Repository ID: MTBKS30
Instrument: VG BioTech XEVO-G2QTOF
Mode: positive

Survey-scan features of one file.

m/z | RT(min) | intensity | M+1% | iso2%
198.153 | 1.74 | 1.5e2 | - | -
163.038 | 2.19 | 2.5e2 | - | -
163.039 | 2.43 | 2.0e2 | - | -
297.083 | 2.78 | 9.3e1 | - | -
709.192 | 2.97 | 1.4e2 | - | -
216.958 | 3.07 | 8.6e1 | - | -
163.038 | 3.08 | 1.1e3 | 13 | -
763.116 | 3.08 | 2.5e2 | 49 | -
559.110 | 3.09 | 3.9e2 | - | -
145.028 | 3.32 | 1.1e2 | - | -
209.153 | 3.84 | 6.8e2 | - | -
145.030 | 4.21 | 8.3e1 | - | -
449.107 | 4.69 | 6.5e2 | - | -
648.211 | 4.77 | 2.0e3 | - | -
509.193 | 4.87 | 1.1e2 | - | -
122.026 | 4.89 | 4.5e2 | - | -
607.149 | 5.03 | 7.7e2 | 44 | 19
509.187 | 5.04 | 2.8e2 | - | -
492.173 | 5.07 | 1.3e2 | - | -
625.155 | 5.07 | 1.2e2 | - | -
491.171 | 5.07 | 1.0e2 | - | -
510.178 | 5.26 | 1.3e2 | - | -
545.202 | 5.45 | 4.3e2 | - | -
546.197 | 5.45 | 1.3e2 | - | -
509.189 | 5.47 | 8.1e1 | - | -
546.225 | 5.48 | 5.5e1 | - | -
510.179 | 5.52 | 1.0e2 | - | -
267.181 | 5.73 | 4.1e1 | - | -
483.202 | 5.84 | 1.7e3 | 26 | -
511.198 | 5.84 | 5.7e2 | - | -
1137.370 | 5.85 | 1.2e3 | - | -
1039.404 | 5.85 | 2.5e2 | 40 | -
1140.376 | 5.85 | 1.2e2 | - | -
1141.400 | 5.85 | 2.7e1 | - | -
529.207 | 5.87 | 1.1e3 | 28 | -
1022.396 | 5.88 | 1.8e2 | - | -
512.200 | 5.88 | 1.5e2 | - | -
510.186 | 6.62 | 1.2e2 | - | -
185.098 | 6.62 | 3.6e1 | - | -
449.195 | 6.62 | 1.1e2 | - | -
509.176 | 6.62 | 8.9e1 | - | -
493.183 | 6.63 | 1.0e3 | - | -
187.071 | 6.63 | 6.6e1 | - | -
187.080 | 6.65 | 9.2e1 | - | -
283.267 | 10.87 | 5.9e1 | - | -
108.904 | 11.06 | 7.6e1 | - | -
149.939 | 11.31 | 4.9e1 | - | -
147.929 | 11.70 | 1.9e2 | - | -
149.929 | 11.70 | 1.7e2 | - | -
106.907 | 12.03 | 5.6e1 | - | -
149.931 | 12.04 | 1.5e2 | - | -
147.930 | 12.06 | 1.6e2 | - | -
149.927 | 12.09 | 1.3e2 | - | -
149.929 | 12.30 | 1.5e2 | - | -
147.930 | 12.32 | 2.0e2 | - | -
106.903 | 12.32 | 9.5e1 | - | -
108.901 | 12.32 | 7.6e1 | - | -
149.929 | 12.47 | 1.6e2 | - | -
147.929 | 12.51 | 1.4e2 | - | -
97.972 | 13.20 | 8.7e1 | - | -
